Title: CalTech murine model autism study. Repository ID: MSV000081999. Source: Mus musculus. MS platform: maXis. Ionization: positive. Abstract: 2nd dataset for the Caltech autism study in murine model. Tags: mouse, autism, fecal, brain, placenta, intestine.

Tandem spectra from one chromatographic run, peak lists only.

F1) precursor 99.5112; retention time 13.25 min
intense, 30-100%: 97.008, 88.003, 98.008, 89.000, 84.992. moderate, 10-30%: 78.997, 79.996. faint, 0-10%: 97.921, 83.995.

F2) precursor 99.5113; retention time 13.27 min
intense, 30-100%: 97.008, 88.002, 98.008, 78.998. moderate, 10-30%: 89.002, 83.994, 93.001. faint, 0-10%: 74.935, 79.986, 90.066, 91.986, 80.000, 77.999.

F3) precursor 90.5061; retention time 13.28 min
intense, 30-100%: 88.003. moderate, 10-30%: 78.999, 87.003, 83.996, 89.003. faint, 0-10%: 77.998.

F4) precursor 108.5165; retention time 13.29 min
intense, 30-100%: 87.004, 98.012. moderate, 10-30%: 86.006, 105.015, 78.011, 88.002, 99.010, 90.987, 96.008, 104.035, 80.939. faint, 0-10%: 95.942.

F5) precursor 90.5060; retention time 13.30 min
intense, 30-100%: 88.004, 87.003, 78.998. moderate, 10-30%: 83.995, 77.998. faint, 0-10%: 89.002, 80.000, 81.938.

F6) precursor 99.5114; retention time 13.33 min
intense, 30-100%: 88.004, 97.008, 87.002, 98.005, 89.002. moderate, 10-30%: 77.995, 79.000, 74.935. faint, 0-10%: 93.000, 79.016, 79.998, 96.007, 88.043, 90.947.

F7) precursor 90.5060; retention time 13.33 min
intense, 30-100%: 87.004, 88.004, 77.998, 78.998. moderate, 10-30%: 83.997. faint, 0-10%: 82.996, 89.003, 79.017, 81.111, 77.014, 79.997.

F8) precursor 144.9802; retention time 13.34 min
intense, 30-100%: 121.963, 144.981, 131.961, 128.963. moderate, 10-30%: 129.968, 117.962, 117.981, 118.965, 119.977, 116.970, 122.962, 133.966. faint, 0-10%: 86.095, 126.966.

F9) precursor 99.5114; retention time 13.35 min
intense, 30-100%: 88.003, 96.010, 87.003, 77.998, 97.008, 89.001, 97.028. moderate, 10-30%: 78.997, 98.006, 84.002, 79.997, 81.959, 93.000. faint, 0-10%: 74.934.

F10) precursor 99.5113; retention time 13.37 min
intense, 30-100%: 87.003, 88.004, 77.997, 96.008. moderate, 10-30%: 97.009, 98.005, 78.999, 89.001, 83.997. faint, 0-10%: 93.962, 97.027, 90.947, 87.983, 90.004.

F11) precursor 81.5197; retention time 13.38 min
intense, 30-100%: 79.017. faint, 0-10%: 75.009, 79.096, 78.977, 78.960.

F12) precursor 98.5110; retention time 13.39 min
intense, 30-100%: 87.004, 77.998, 88.003, 97.008. moderate, 10-30%: 78.997, 89.002, 92.999, 96.010, 90.936, 79.996.

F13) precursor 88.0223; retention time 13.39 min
intense, 30-100%: 86.006, 75.011, 77.000.

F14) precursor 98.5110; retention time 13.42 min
intense, 30-100%: 87.004, 96.008. moderate, 10-30%: 88.002, 77.997, 86.005, 78.999, 97.007. faint, 0-10%: 89.005, 77.018, 82.998, 90.004, 75.004.

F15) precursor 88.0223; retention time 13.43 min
intense, 30-100%: 77.000, 86.005, 77.998.

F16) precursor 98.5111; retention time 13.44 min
intense, 30-100%: 87.004, 88.002, 77.998, 96.009. moderate, 10-30%: 97.008, 86.006, 90.946, 93.059, 92.004, 96.045, 79.000, 76.989. faint, 0-10%: 83.997, 82.993.

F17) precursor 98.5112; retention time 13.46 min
intense, 30-100%: 87.003, 96.007. moderate, 10-30%: 77.999, 82.996, 86.009, 78.999, 97.009, 88.003, 89.006. faint, 0-10%: 83.996, 95.981, 90.045, 89.875.

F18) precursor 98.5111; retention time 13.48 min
intense, 30-100%: 87.003. moderate, 10-30%: 77.998, 96.009. faint, 0-10%: 88.002, 89.002, 90.947, 95.990, 82.991, 74.953, 78.997, 86.007, 90.003, 88.950, 89.962.

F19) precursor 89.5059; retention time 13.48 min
intense, 30-100%: 87.003, 77.998. faint, 0-10%: 86.004, 82.995, 88.002, 77.000.

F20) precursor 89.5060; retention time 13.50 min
intense, 30-100%: 87.003. moderate, 10-30%: 77.998. faint, 0-10%: 86.005, 82.996, 88.002.

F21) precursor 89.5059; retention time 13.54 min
intense, 30-100%: 87.003, 77.998. faint, 0-10%: 86.005, 82.996.

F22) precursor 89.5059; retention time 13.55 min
intense, 30-100%: 87.003, 77.998. faint, 0-10%: 82.995, 86.005, 88.001, 77.000.

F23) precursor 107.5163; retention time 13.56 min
intense, 30-100%: 86.005, 97.953, 86.025, 76.996, 82.995, 95.008, 79.017, 77.999, 98.953.

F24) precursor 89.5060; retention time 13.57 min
intense, 30-100%: 87.003. moderate, 10-30%: 77.998. faint, 0-10%: 86.006, 82.996, 77.001.

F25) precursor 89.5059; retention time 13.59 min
intense, 30-100%: 87.003. moderate, 10-30%: 77.998. faint, 0-10%: 82.996, 86.006, 77.000.

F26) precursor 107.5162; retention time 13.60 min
intense, 30-100%: 86.005. moderate, 10-30%: 87.005, 104.018, 95.016, 101.989, 105.015, 76.997, 97.984.

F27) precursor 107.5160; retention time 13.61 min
intense, 30-100%: 86.003, 87.005, 99.946, 95.012, 105.030, 84.950, 97.950. moderate, 10-30%: 76.999.

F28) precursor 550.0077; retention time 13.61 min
intense, 30-100%: 526.991, 115.958. moderate, 10-30%: 133.968, 538.508, 525.995, 527.506, 517.993, 489.899. faint, 0-10%: 527.937, 319.933, 319.764, 333.858, 394.041, 442.170.

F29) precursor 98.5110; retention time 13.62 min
intense, 30-100%: 87.002, 96.009, 77.997. moderate, 10-30%: 82.995. faint, 0-10%: 86.000, 88.003, 89.004, 95.009, 97.008, 90.009, 86.925, 90.988, 78.997, 96.996.

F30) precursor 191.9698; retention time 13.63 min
intense, 30-100%: 191.969, 132.961, 164.982. moderate, 10-30%: 150.933, 151.936, 142.956, 168.943, 186.959, 174.979, 132.996, 149.989, 113.965, 98.985, 148.974.

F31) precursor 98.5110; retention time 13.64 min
intense, 30-100%: 87.003, 96.008. moderate, 10-30%: 77.998. faint, 0-10%: 86.005, 82.994, 96.999, 86.969, 79.001, 88.020, 77.000, 90.946.

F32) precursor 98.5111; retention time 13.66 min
intense, 30-100%: 87.003, 96.008, 77.999. faint, 0-10%: 86.003, 88.003, 82.994, 97.009, 89.964, 95.008, 76.999, 84.994, 86.966, 74.953, 81.991.

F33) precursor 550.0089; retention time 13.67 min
intense, 30-100%: 526.994, 527.499, 115.959. faint, 0-10%: 229.919, 133.968, 536.998, 525.995, 539.010, 134.971, 527.997, 342.934, 451.498, 319.860, 528.941.

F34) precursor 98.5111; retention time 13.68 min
intense, 30-100%: 87.003, 96.008, 77.998. faint, 0-10%: 90.005, 97.000, 86.005, 82.991, 88.005, 95.981, 79.019, 90.948, 78.998.

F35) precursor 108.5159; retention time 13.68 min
intense, 30-100%: 87.003, 77.998. moderate, 10-30%: 96.008, 86.005. faint, 0-10%: 82.998, 97.951, 76.999, 95.009, 88.006, 99.946.

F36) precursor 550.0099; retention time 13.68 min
intense, 30-100%: 526.994. moderate, 10-30%: 527.492, 115.958, 133.966. faint, 0-10%: 526.000, 537.004, 247.931, 528.492, 539.506, 302.904, 238.958, 342.919, 145.124, 405.871.

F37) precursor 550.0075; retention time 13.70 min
intense, 30-100%: 526.992. moderate, 10-30%: 527.495, 115.959, 525.994. faint, 0-10%: 538.499, 527.995, 229.917, 536.992, 470.983, 537.992, 113.963, 526.922, 133.969, 517.672.

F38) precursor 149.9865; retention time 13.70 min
intense, 30-100%: 140.948, 126.968. moderate, 10-30%: 108.960, 149.988, 110.974, 128.987, 135.020, 144.981, 90.949, 105.959, 125.987, 138.959, 127.928, 109.958.

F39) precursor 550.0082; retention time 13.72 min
intense, 30-100%: 526.992. moderate, 10-30%: 115.959, 527.497. faint, 0-10%: 538.506, 525.996, 116.958, 344.899, 526.499, 528.010, 133.967, 184.951, 113.967, 510.499, 509.281.

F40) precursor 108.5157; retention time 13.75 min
intense, 30-100%: 87.003, 77.998. moderate, 10-30%: 96.007, 86.006. faint, 0-10%: 77.000, 99.947, 97.003, 82.994, 90.986, 98.010, 88.005.

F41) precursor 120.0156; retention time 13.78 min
intense, 30-100%: 108.013, 113.963. moderate, 10-30%: 112.977, 111.966, 117.043, 118.023. faint, 0-10%: 103.013, 99.011, 120.017, 103.964, 108.956, 75.954, 98.951.

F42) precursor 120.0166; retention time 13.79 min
intense, 30-100%: 108.014. moderate, 10-30%: 113.962, 112.975, 97.952, 111.966, 99.009, 117.012, 120.017. faint, 0-10%: 96.008, 90.947, 85.005, 80.998, 95.001, 118.024.

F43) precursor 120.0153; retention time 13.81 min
intense, 30-100%: 108.014, 113.962. moderate, 10-30%: 111.965, 112.976, 99.005. faint, 0-10%: 80.009, 88.949, 96.006, 117.020, 110.013, 109.019, 98.945, 118.023, 108.964.

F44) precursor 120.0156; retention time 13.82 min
intense, 30-100%: 108.014, 111.967. moderate, 10-30%: 113.960, 112.979, 107.949. faint, 0-10%: 88.952, 96.008, 92.014, 97.953, 89.962, 99.004, 99.954, 109.006, 88.003.

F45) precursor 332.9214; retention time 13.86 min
intense, 30-100%: 309.903, 204.886, 218.866, 308.891, 307.909, 291.888, 254.887. moderate, 10-30%: 222.901, 245.887, 310.910, 214.882, 186.878, 236.877, 304.926.

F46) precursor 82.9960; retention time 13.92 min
intense, 30-100%: 77.997.

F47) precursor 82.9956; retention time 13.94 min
intense, 30-100%: 77.992, 77.018, 80.113, 74.997.

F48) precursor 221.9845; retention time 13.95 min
intense, 30-100%: 141.957, 159.967. moderate, 10-30%: 158.008, 140.003, 142.965, 157.971, 97.968, 197.984, 195.888, 180.988, 165.034, 197.920, 148.063. faint, 0-10%: 116.956.

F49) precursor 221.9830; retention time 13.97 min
intense, 30-100%: 141.958, 182.980, 159.967. moderate, 10-30%: 139.960, 158.013, 116.974, 157.975, 134.990, 95.972, 208.961, 97.966, 212.945, 150.996, 168.876.

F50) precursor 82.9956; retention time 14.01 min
intense, 30-100%: 76.999, 77.998.

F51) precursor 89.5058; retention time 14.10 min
intense, 30-100%: 87.003, 77.998. moderate, 10-30%: 86.005. faint, 0-10%: 82.995.

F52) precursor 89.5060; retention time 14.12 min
intense, 30-100%: 87.003, 77.998. moderate, 10-30%: 86.005. faint, 0-10%: 82.996, 85.984.

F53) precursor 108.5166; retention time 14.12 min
intense, 30-100%: 87.004, 77.997, 96.007. moderate, 10-30%: 82.995, 99.944, 86.005. faint, 0-10%: 77.000, 99.016, 97.952, 98.014, 80.938, 105.998, 77.102, 87.049.

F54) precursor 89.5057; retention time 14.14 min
intense, 30-100%: 87.003, 77.998. moderate, 10-30%: 86.006. faint, 0-10%: 82.998, 77.000.

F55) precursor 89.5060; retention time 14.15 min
intense, 30-100%: 87.003, 77.997. faint, 0-10%: 82.996, 86.003.

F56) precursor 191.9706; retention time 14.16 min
intense, 30-100%: 191.974, 132.957, 150.966, 173.959, 149.965. moderate, 10-30%: 164.982, 142.951, 136.956, 118.955, 151.024, 144.957, 169.985, 116.945, 157.987.

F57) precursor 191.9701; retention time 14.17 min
intense, 30-100%: 191.969, 150.968, 132.958, 131.972, 131.000. moderate, 10-30%: 159.950, 144.981, 149.968, 90.945, 174.986, 115.957, 146.020, 164.025, 113.959.

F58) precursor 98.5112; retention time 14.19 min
intense, 30-100%: 87.004, 96.009. moderate, 10-30%: 77.997, 90.947. faint, 0-10%: 97.008, 80.955, 96.102.

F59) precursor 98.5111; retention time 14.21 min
intense, 30-100%: 87.003, 96.009. moderate, 10-30%: 77.998, 84.001, 88.006, 82.999. faint, 0-10%: 76.999, 90.986, 90.002, 86.006, 87.103.

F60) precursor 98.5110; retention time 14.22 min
intense, 30-100%: 87.003, 77.998. moderate, 10-30%: 97.008, 77.970, 96.009. faint, 0-10%: 88.002, 82.996, 90.948, 88.953.
